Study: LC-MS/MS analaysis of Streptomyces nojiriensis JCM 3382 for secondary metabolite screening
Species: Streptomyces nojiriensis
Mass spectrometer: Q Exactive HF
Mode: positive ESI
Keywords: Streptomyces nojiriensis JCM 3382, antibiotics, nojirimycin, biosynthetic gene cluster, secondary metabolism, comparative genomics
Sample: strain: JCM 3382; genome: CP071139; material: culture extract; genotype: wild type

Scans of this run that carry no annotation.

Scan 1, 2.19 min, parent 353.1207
57.071(26%), 59.991(15%), 88.022(12%), 103.076(22%), 116.053(100%),
172.115(46%), 175.087(12%), 178.073(15%), 204.088(25%), 238.094(60%)

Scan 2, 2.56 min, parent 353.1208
57.071(26%), 59.991(15%), 88.022(13%), 89.043(6%), 103.076(11%),
116.053(100%), 148.025(9%), 172.116(53%), 204.088(27%), 222.099(6%)

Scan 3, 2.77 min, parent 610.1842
73.048(71%), 91.058(39%), 149.045(21%), 167.056(17%), 221.085(32%),
239.095(43%), 285.010(73%), 299.062(45%), 355.070(100%), 356.071(30%)

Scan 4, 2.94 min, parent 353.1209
57.071(29%), 59.991(16%), 88.022(14%), 103.076(13%), 116.053(100%),
117.057(5%), 148.025(9%), 172.116(54%), 173.119(5%), 204.088(34%)

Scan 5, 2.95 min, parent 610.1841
73.048(73%), 91.058(37%), 149.045(24%), 167.056(19%), 221.085(31%),
239.095(46%), 285.010(80%), 299.062(45%), 355.070(100%), 356.071(28%)

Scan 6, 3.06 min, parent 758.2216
73.048(48%), 91.058(31%), 149.045(43%), 167.056(36%), 225.043(30%),
239.095(30%), 281.051(24%), 299.062(100%), 344.976(22%), 359.028(57%)

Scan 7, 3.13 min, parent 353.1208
57.071(27%), 59.991(14%), 88.022(12%), 89.043(5%), 103.076(10%),
116.053(100%), 117.057(5%), 148.025(8%), 172.116(52%), 204.088(28%)

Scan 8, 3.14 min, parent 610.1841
73.048(68%), 91.058(39%), 149.045(21%), 167.055(17%), 221.084(28%),
239.095(44%), 285.010(77%), 299.062(42%), 355.070(100%), 356.071(29%)

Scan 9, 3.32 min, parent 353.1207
57.071(28%), 59.991(15%), 88.022(14%), 89.043(6%), 103.076(12%),
116.053(100%), 117.057(5%), 148.025(10%), 172.116(54%), 204.088(27%)

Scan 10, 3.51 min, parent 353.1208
57.071(29%), 59.991(17%), 88.022(12%), 89.043(5%), 103.076(13%),
116.053(100%), 117.057(5%), 148.025(9%), 172.116(52%), 204.088(26%)

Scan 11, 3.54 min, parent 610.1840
73.048(75%), 91.058(39%), 149.045(26%), 167.056(18%), 221.085(33%),
239.095(42%), 285.010(77%), 299.062(46%), 355.070(100%), 356.070(32%)

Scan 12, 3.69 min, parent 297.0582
59.991(4%), 72.082(5%), 88.022(33%), 116.053(100%), 126.055(5%),
128.071(21%), 148.025(28%), 166.073(5%), 192.069(8%), 231.098(19%)

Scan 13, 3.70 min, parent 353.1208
55.055(5%), 57.071(29%), 59.991(17%), 88.022(16%), 89.043(5%),
103.076(14%), 116.053(100%), 148.025(7%), 172.116(52%), 204.088(26%)

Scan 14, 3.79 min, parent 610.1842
73.048(73%), 91.058(36%), 149.045(25%), 167.056(18%), 221.085(29%),
239.095(47%), 285.010(80%), 299.062(44%), 355.070(100%), 356.070(30%)

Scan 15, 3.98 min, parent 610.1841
73.048(76%), 91.058(39%), 149.045(26%), 167.056(20%), 221.085(34%),
239.095(39%), 285.010(74%), 299.062(38%), 355.070(100%), 356.071(27%)

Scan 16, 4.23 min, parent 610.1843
73.048(74%), 91.058(36%), 149.045(28%), 167.056(14%), 221.085(31%),
239.095(41%), 285.010(70%), 299.062(45%), 355.070(100%), 356.071(29%)

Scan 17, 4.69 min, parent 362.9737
72.082(6%), 88.022(18%), 116.053(100%), 117.057(10%), 118.049(14%),
129.018(11%), 231.971(22%), 346.068(19%), 360.978(13%), 361.092(39%)

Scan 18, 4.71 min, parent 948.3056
127.039(3%), 176.057(100%), 177.061(6%), 194.068(47%), 195.071(3%),
236.078(2%), 266.089(5%), 320.099(25%), 321.102(4%), 338.109(9%)

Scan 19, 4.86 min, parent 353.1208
57.071(27%), 59.991(16%), 88.022(12%), 89.043(5%), 103.076(13%),
116.053(100%), 148.025(10%), 172.116(49%), 173.119(5%), 204.088(26%)

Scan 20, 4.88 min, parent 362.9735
72.082(7%), 88.022(17%), 116.053(100%), 117.057(11%), 118.049(14%),
129.018(12%), 231.971(26%), 346.069(19%), 360.978(13%), 361.092(39%)

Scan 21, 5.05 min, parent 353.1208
57.071(27%), 59.991(15%), 88.022(15%), 89.043(6%), 103.076(15%),
116.053(100%), 148.025(8%), 172.116(47%), 173.119(6%), 204.088(26%)

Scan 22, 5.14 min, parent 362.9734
72.082(6%), 88.022(19%), 116.053(100%), 117.057(10%), 118.049(15%),
129.018(10%), 231.971(22%), 346.068(17%), 360.978(14%), 361.092(32%)

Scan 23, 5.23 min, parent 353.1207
55.055(5%), 57.071(31%), 59.991(12%), 88.022(13%), 89.043(5%),
103.076(19%), 116.053(100%), 148.025(9%), 172.116(51%), 204.088(27%)

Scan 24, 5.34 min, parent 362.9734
88.022(18%), 116.053(100%), 117.057(11%), 118.049(15%), 129.018(10%),
231.971(24%), 346.068(15%), 360.978(14%), 361.092(28%), 362.974(6%)

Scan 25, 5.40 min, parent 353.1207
57.071(29%), 59.991(13%), 88.022(13%), 89.043(6%), 103.076(18%),
116.053(100%), 148.025(8%), 172.116(49%), 173.119(5%), 204.088(23%)

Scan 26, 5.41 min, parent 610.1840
73.048(70%), 91.058(38%), 149.045(24%), 167.056(19%), 221.084(32%),
239.095(46%), 285.010(79%), 299.062(44%), 355.070(100%), 356.071(28%)

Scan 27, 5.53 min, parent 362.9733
72.082(6%), 88.022(19%), 116.053(100%), 117.057(10%), 118.049(14%),
129.019(10%), 231.971(24%), 346.068(12%), 360.978(14%), 361.092(25%)

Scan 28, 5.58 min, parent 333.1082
98.985(22%), 230.105(71%), 231.108(9%), 245.092(100%), 246.099(83%),
247.103(12%), 289.118(7%), 316.058(23%), 317.061(12%), 331.081(47%)

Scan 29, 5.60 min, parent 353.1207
57.071(30%), 59.991(13%), 88.022(12%), 103.076(21%), 116.053(100%),
117.057(6%), 148.025(9%), 172.116(48%), 173.119(6%), 204.088(24%)

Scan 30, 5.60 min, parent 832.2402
73.048(81%), 91.058(48%), 149.045(46%), 221.084(40%), 225.043(38%),
239.095(60%), 285.010(63%), 299.062(86%), 355.070(100%), 359.029(42%)

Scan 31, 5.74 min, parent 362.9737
88.022(20%), 116.053(100%), 117.057(11%), 118.049(15%), 129.019(11%),
231.971(24%), 346.068(10%), 360.978(15%), 361.092(21%), 362.974(6%)

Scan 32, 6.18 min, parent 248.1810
80.050(4%), 98.985(100%), 120.081(4%), 126.128(5%), 127.132(4%),
130.050(4%), 130.135(4%), 131.138(5%), 173.021(39%), 248.181(90%)

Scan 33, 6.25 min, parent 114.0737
71.030(7%), 73.048(100%), 81.997(62%), 82.995(34%), 83.994(7%),
88.022(8%), 91.002(61%), 91.058(54%), 92.000(31%), 114.074(10%)

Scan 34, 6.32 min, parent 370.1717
73.048(5%), 116.053(4%), 129.055(4%), 238.130(100%), 239.133(13%),
268.264(3%), 283.263(16%), 285.010(4%), 368.425(19%), 370.170(12%)

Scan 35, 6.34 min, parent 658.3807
57.071(3%), 89.060(5%), 116.053(9%), 136.062(100%), 137.066(4%),
231.971(3%), 268.104(17%), 358.981(4%), 360.978(14%), 362.974(3%)

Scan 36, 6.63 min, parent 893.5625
62.061(20%), 155.010(8%), 216.063(5%), 285.242(7%), 299.258(100%),
300.262(20%), 313.274(87%), 314.277(17%), 325.273(6%), 379.224(5%)

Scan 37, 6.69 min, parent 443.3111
62.061(16%), 176.057(7%), 258.170(20%), 269.267(7%), 272.186(9%),
287.160(7%), 299.258(26%), 300.262(100%), 301.176(12%), 301.264(39%)

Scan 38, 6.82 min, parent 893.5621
62.061(25%), 136.062(9%), 155.010(10%), 285.243(11%), 299.258(100%),
300.262(18%), 313.274(97%), 314.277(17%), 325.274(9%), 379.224(7%)

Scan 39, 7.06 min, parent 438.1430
70.066(15%), 84.081(21%), 210.013(26%), 265.055(36%), 309.083(21%),
310.077(100%), 311.084(17%), 367.088(23%), 368.083(96%), 369.085(25%)

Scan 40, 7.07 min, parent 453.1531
70.066(16%), 145.097(20%), 208.016(100%), 209.020(10%), 210.013(11%),
246.145(7%), 281.069(12%), 309.064(30%), 310.067(5%), 313.273(26%)

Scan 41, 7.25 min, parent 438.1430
70.066(15%), 84.081(24%), 210.013(27%), 265.055(40%), 309.083(23%),
310.077(97%), 311.083(17%), 367.088(23%), 368.083(100%), 369.086(27%)

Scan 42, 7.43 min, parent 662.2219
320.080(20%), 334.048(29%), 348.074(22%), 366.085(37%), 446.112(30%),
467.133(100%), 468.136(20%), 469.131(20%), 474.107(16%), 593.165(20%)

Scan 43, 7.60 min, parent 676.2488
70.066(13%), 208.016(20%), 279.053(8%), 308.080(14%), 350.090(8%),
380.101(100%), 381.104(19%), 382.098(16%), 449.159(32%), 450.162(7%)

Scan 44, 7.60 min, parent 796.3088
187.090(38%), 204.117(24%), 208.016(30%), 250.122(29%), 320.080(65%),
348.074(100%), 366.085(72%), 481.094(19%), 597.189(71%), 598.192(21%)

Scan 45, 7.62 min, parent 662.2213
320.080(22%), 334.047(28%), 348.075(21%), 366.085(37%), 446.112(34%),
467.133(100%), 468.136(22%), 469.131(20%), 474.107(18%), 593.165(20%)

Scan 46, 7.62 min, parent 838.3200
116.053(32%), 145.086(18%), 208.016(28%), 320.080(74%), 348.074(100%),
366.085(52%), 376.190(26%), 422.196(17%), 481.094(24%), 526.152(22%)

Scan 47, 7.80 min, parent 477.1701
70.066(2%), 86.097(3%), 134.033(100%), 135.037(3%), 250.080(57%),
251.083(5%), 305.085(11%)

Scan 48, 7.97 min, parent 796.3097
187.090(39%), 204.117(29%), 208.016(25%), 250.122(30%), 320.080(56%),
348.074(100%), 349.078(18%), 366.085(72%), 597.190(74%), 598.193(18%)

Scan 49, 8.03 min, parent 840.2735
129.988(6%), 424.149(100%), 425.151(15%), 434.133(12%), 449.096(16%),
518.153(8%), 741.206(17%), 771.217(22%), 772.221(6%), 840.273(22%)

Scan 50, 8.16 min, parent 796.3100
187.090(43%), 204.116(23%), 208.016(26%), 250.122(29%), 320.080(63%),
348.074(100%), 366.085(72%), 597.189(72%), 598.193(23%), 599.187(21%)

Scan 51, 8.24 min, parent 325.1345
70.066(3%), 85.029(3%), 120.003(2%), 140.068(100%), 141.072(5%),
191.040(32%), 213.124(2%), 257.147(24%), 258.151(2%)

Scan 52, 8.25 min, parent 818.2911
140.068(6%), 341.151(7%), 342.065(14%), 356.162(100%), 357.149(16%),
385.141(6%), 388.067(6%), 402.167(33%), 403.170(6%), 749.235(8%)

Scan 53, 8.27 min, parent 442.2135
70.066(3%), 118.087(5%), 140.068(100%), 141.072(4%), 196.097(3%),
216.123(5%), 244.118(8%), 257.147(61%), 258.151(6%), 262.129(19%)

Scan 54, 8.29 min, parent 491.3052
140.068(57%), 141.072(3%), 191.040(3%), 257.147(100%), 258.151(10%),
320.083(2%), 342.065(3%)

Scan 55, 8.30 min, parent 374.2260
72.082(4%), 86.097(8%), 118.087(4%), 140.068(100%), 141.072(5%),
257.147(27%), 258.151(3%), 258.181(13%)

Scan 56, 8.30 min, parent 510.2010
140.068(100%), 141.072(4%), 191.040(11%), 257.147(51%), 258.151(5%),
320.083(3%), 342.065(40%), 343.068(4%), 469.327(2%)

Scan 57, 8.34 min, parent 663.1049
89.060(11%), 140.068(65%), 325.020(18%), 342.065(100%), 343.069(22%),
367.030(11%), 415.053(12%), 423.021(56%), 441.032(52%), 475.073(16%)

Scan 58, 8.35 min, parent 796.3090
187.090(42%), 204.117(28%), 208.016(29%), 250.122(31%), 320.080(63%),
348.075(100%), 366.085(70%), 597.190(74%), 598.193(21%), 599.188(18%)

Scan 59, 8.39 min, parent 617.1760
85.029(4%), 89.060(4%), 132.102(4%), 140.068(23%), 210.114(3%),
230.139(5%), 258.133(10%), 276.144(23%), 342.065(100%), 343.068(13%)

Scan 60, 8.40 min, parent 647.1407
89.060(10%), 137.069(5%), 140.068(38%), 237.035(11%), 257.147(13%),
305.084(7%), 342.065(19%), 419.116(6%), 437.127(100%), 438.130(16%)

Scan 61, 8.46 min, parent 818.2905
140.068(18%), 341.151(7%), 342.065(21%), 356.161(100%), 357.148(15%),
385.142(7%), 388.068(5%), 402.167(32%), 410.051(5%), 749.234(8%)

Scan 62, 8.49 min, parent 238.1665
60.057(7%), 118.087(100%), 119.090(82%), 120.091(14%), 164.930(6%),
179.118(30%), 195.003(7%), 202.071(11%), 220.082(8%), 238.166(23%)

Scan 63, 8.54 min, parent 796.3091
140.068(19%), 187.090(40%), 204.117(24%), 208.016(26%), 250.122(27%),
320.080(61%), 348.075(100%), 366.085(70%), 597.190(74%), 598.192(20%)

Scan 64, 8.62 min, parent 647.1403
89.060(8%), 137.069(4%), 140.068(10%), 233.003(3%), 237.035(12%),
305.084(6%), 342.065(10%), 419.116(6%), 437.127(100%), 438.130(16%)

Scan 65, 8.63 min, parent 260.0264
86.097(5%), 140.068(100%), 141.072(88%), 142.073(12%), 143.118(3%),
147.076(4%), 167.980(6%), 198.975(10%), 258.151(4%), 260.028(2%)

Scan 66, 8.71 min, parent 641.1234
182.996(11%), 213.007(9%), 231.018(64%), 249.028(39%), 291.039(100%),
292.042(8%), 303.039(32%), 321.049(13%), 345.049(26%), 393.070(12%)

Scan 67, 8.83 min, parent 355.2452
70.066(4%), 90.977(4%), 118.087(100%), 119.090(5%), 140.068(11%),
159.051(3%), 177.061(9%), 187.108(4%), 220.067(54%), 238.166(24%)

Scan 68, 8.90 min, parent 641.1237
182.997(9%), 231.018(67%), 249.028(40%), 261.028(9%), 291.039(100%),
292.042(10%), 303.039(33%), 321.049(13%), 345.049(25%), 393.071(13%)

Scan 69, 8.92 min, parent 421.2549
70.066(3%), 86.097(3%), 118.087(100%), 119.090(5%), 140.068(3%),
242.187(3%), 245.129(7%), 287.150(3%), 304.178(68%), 305.180(11%)

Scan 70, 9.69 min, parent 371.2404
70.066(5%), 118.087(72%), 119.090(3%), 195.113(5%), 254.161(100%),
255.164(12%), 256.179(2%), 283.264(4%)

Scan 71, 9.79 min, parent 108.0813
77.999(9%), 86.007(2%), 87.005(14%), 93.058(91%), 94.061(5%),
108.081(100%)

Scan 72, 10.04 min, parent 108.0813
77.002(2%), 77.999(11%), 86.007(3%), 87.005(16%), 93.058(91%),
94.061(5%), 108.081(100%)

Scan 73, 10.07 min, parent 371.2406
70.066(2%), 118.087(69%), 119.090(3%), 195.113(6%), 254.161(100%),
255.164(12%)

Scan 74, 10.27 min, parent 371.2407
70.066(3%), 118.087(66%), 119.090(3%), 195.113(6%), 254.161(100%),
255.164(12%), 283.264(2%)

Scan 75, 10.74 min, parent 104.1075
58.066(2%), 60.082(12%), 74.097(2%), 102.128(14%), 104.107(100%)

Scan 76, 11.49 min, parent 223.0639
72.938(24%), 104.107(76%), 113.964(36%), 134.027(10%), 141.959(100%),
155.975(12%), 159.969(26%), 176.981(20%), 199.997(30%), 200.973(12%)

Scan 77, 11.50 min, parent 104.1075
58.066(2%), 60.082(12%), 74.097(2%), 102.128(17%), 104.107(100%)

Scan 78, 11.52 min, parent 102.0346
56.966(16%), 58.066(33%), 60.082(14%), 61.008(5%), 70.013(7%),
72.082(15%), 74.097(100%), 100.076(17%)

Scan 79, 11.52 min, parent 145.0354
62.930(9%), 70.013(10%), 79.019(8%), 103.956(19%), 104.009(48%),
120.024(8%), 121.966(62%), 122.020(100%), 123.965(11%), 131.962(12%)

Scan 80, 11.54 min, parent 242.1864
70.066(8%), 104.107(100%), 129.102(5%), 130.008(62%), 148.019(24%),
152.057(6%), 198.160(5%), 209.092(8%), 226.119(5%), 242.186(71%)

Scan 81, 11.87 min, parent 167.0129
84.960(100%), 95.061(31%), 102.971(3%), 120.081(4%), 124.087(5%),
125.986(12%), 126.956(3%), 127.032(3%), 142.967(10%)

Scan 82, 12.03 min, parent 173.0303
104.009(15%), 120.024(10%), 122.020(25%), 128.070(15%), 130.008(18%),
130.967(36%), 131.930(15%), 132.004(100%), 148.977(11%), 150.014(72%)

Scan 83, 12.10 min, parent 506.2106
60.082(7%), 147.059(10%), 156.059(8%), 185.098(9%), 186.106(8%),
259.111(33%), 273.084(13%), 332.157(10%), 462.220(100%), 463.223(24%)

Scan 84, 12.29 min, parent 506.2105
70.066(9%), 89.060(8%), 147.059(10%), 156.059(7%), 185.098(11%),
259.111(35%), 273.085(11%), 332.159(9%), 462.221(100%), 463.223(23%)

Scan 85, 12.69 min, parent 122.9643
56.966(39%), 61.008(24%), 70.013(100%), 72.010(2%), 79.018(92%),
82.014(2%), 88.024(14%), 94.066(3%)

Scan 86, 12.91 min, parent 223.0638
72.938(23%), 90.948(6%), 97.969(5%), 113.964(38%), 139.963(5%),
141.959(100%), 159.969(25%), 176.981(13%), 182.985(6%), 199.997(19%)

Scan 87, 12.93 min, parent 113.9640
62.025(24%), 71.030(45%), 72.938(72%), 73.048(36%), 81.997(79%),
82.995(40%), 90.948(9%), 91.002(100%), 92.000(44%), 113.964(11%)

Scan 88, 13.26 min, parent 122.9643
56.966(40%), 61.008(27%), 70.013(100%), 79.019(91%), 81.018(3%),
82.014(2%), 88.024(14%), 94.066(3%)

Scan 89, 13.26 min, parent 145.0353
62.930(15%), 102.014(7%), 103.956(43%), 104.009(44%), 105.954(7%),
120.024(7%), 121.966(100%), 122.020(78%), 123.965(17%), 131.962(24%)

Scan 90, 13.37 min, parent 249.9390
84.045(5%), 120.066(10%), 198.928(7%), 206.917(12%), 208.913(16%),
208.943(6%), 224.927(45%), 226.923(100%), 248.181(7%), 249.939(7%)

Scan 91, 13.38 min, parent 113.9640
62.025(17%), 71.030(32%), 72.938(100%), 73.048(49%), 81.997(39%),
82.995(18%), 90.948(10%), 91.002(38%), 92.000(20%), 113.964(15%)

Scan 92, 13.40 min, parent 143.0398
62.930(15%), 70.013(21%), 79.019(13%), 102.014(27%), 103.956(39%),
104.009(20%), 120.024(32%), 121.966(100%), 122.020(35%), 131.962(23%)

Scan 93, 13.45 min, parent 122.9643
56.966(39%), 61.008(26%), 62.930(2%), 70.013(100%), 79.019(94%),
81.018(2%), 82.015(2%), 88.024(14%), 94.066(3%)

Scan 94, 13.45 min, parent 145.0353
62.930(16%), 102.014(7%), 103.956(44%), 104.009(46%), 105.954(8%),
120.024(6%), 121.966(100%), 122.019(77%), 123.965(19%), 131.962(24%)

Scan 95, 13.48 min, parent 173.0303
89.940(12%), 104.009(16%), 112.956(6%), 122.020(22%), 130.008(12%),
130.967(38%), 131.930(27%), 132.004(100%), 148.977(12%), 150.014(64%)

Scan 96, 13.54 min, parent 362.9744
70.066(8%), 72.082(9%), 88.022(20%), 116.053(100%), 117.057(9%),
118.049(14%), 129.018(7%), 231.971(24%), 360.978(16%), 362.974(6%)

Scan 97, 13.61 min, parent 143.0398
62.930(14%), 70.013(16%), 102.014(27%), 103.956(40%), 104.009(18%),
113.964(14%), 120.024(28%), 121.966(100%), 122.020(32%), 131.962(22%)

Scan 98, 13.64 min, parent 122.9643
56.966(39%), 61.008(23%), 62.930(2%), 70.013(100%), 79.019(97%),
81.019(2%), 82.015(3%), 88.024(15%), 94.066(3%)

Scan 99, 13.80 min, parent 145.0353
62.930(16%), 102.014(6%), 103.956(45%), 104.009(41%), 105.954(8%),
120.024(7%), 121.966(100%), 122.020(69%), 123.965(19%), 131.962(24%)

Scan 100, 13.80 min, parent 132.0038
68.994(3%), 72.938(4%), 77.999(72%), 84.081(5%), 87.005(100%),
88.005(7%), 96.010(3%), 104.009(3%), 113.964(60%), 122.020(4%)

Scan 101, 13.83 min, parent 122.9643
56.966(38%), 61.008(23%), 62.930(2%), 70.013(100%), 79.019(93%),
81.018(3%), 88.024(15%), 94.066(4%)

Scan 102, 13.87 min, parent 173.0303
89.940(11%), 104.009(16%), 122.020(24%), 130.008(12%), 130.967(39%),
131.930(27%), 132.004(100%), 148.977(11%), 149.941(7%), 150.014(64%)

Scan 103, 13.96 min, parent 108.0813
72.938(4%), 77.002(16%), 77.999(75%), 82.997(4%), 86.007(23%),
87.005(97%), 93.058(96%), 94.061(5%), 96.010(4%), 108.081(100%)

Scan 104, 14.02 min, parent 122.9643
56.966(40%), 61.008(24%), 70.013(100%), 79.019(99%), 81.018(3%),
88.024(15%), 94.066(3%)

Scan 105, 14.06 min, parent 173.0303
89.940(11%), 104.009(15%), 122.020(24%), 130.008(12%), 130.967(42%),
131.930(26%), 132.004(100%), 148.977(13%), 149.941(7%), 150.014(69%)

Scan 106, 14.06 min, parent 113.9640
62.025(24%), 71.030(35%), 72.938(100%), 73.048(53%), 81.996(7%),
90.948(8%), 91.002(7%), 91.058(7%), 103.956(7%), 113.964(17%)

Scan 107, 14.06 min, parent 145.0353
62.930(15%), 102.013(6%), 103.956(40%), 104.009(40%), 105.954(6%),
120.024(6%), 121.966(100%), 122.019(73%), 123.965(14%), 131.962(23%)

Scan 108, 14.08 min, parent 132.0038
72.938(5%), 77.999(72%), 84.081(3%), 87.005(100%), 88.005(7%),
89.003(3%), 96.010(3%), 104.009(4%), 113.964(56%), 122.019(6%)

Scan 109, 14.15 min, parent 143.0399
62.930(14%), 70.013(13%), 102.013(32%), 103.956(39%), 104.009(17%),
113.964(17%), 120.024(33%), 121.966(100%), 122.020(34%), 131.962(22%)

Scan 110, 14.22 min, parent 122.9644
56.966(39%), 61.008(22%), 62.930(2%), 70.013(99%), 72.010(2%),
79.019(100%), 81.018(2%), 82.014(2%), 88.024(15%), 94.066(3%)

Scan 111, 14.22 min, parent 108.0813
72.938(3%), 77.002(13%), 77.999(75%), 82.997(4%), 86.007(15%),
87.005(100%), 93.058(76%), 94.061(5%), 96.010(4%), 108.081(77%)

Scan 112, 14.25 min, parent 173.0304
89.940(10%), 104.009(15%), 122.020(29%), 130.008(11%), 130.967(41%),
131.930(29%), 132.004(100%), 148.977(13%), 149.941(8%), 150.014(73%)

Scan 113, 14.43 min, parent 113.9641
62.025(54%), 71.030(100%), 72.029(10%), 72.938(57%), 73.048(28%),
80.035(7%), 81.997(11%), 82.015(11%), 91.002(14%), 113.964(8%)

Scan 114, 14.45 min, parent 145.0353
62.930(17%), 102.014(7%), 103.956(42%), 104.009(39%), 105.954(7%),
120.024(7%), 121.966(100%), 122.020(63%), 123.965(15%), 131.962(24%)

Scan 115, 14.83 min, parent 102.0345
56.966(98%), 57.071(4%), 58.066(32%), 59.050(4%), 61.008(24%),
70.013(48%), 72.082(15%), 74.097(100%), 79.019(29%), 100.076(40%)

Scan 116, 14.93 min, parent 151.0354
66.020(5%), 68.983(21%), 82.014(46%), 86.993(11%), 100.025(12%),
110.009(100%), 111.010(12%), 128.019(64%), 129.020(7%), 151.035(5%)

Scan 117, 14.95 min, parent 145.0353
62.930(13%), 70.013(30%), 79.019(18%), 84.960(12%), 103.956(39%),
104.009(53%), 121.966(97%), 122.020(100%), 123.965(19%), 131.962(23%)

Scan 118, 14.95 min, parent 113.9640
62.025(57%), 63.023(6%), 71.030(100%), 72.029(10%), 72.938(6%),
73.048(4%), 80.035(5%), 81.997(8%), 82.015(12%), 91.002(7%)
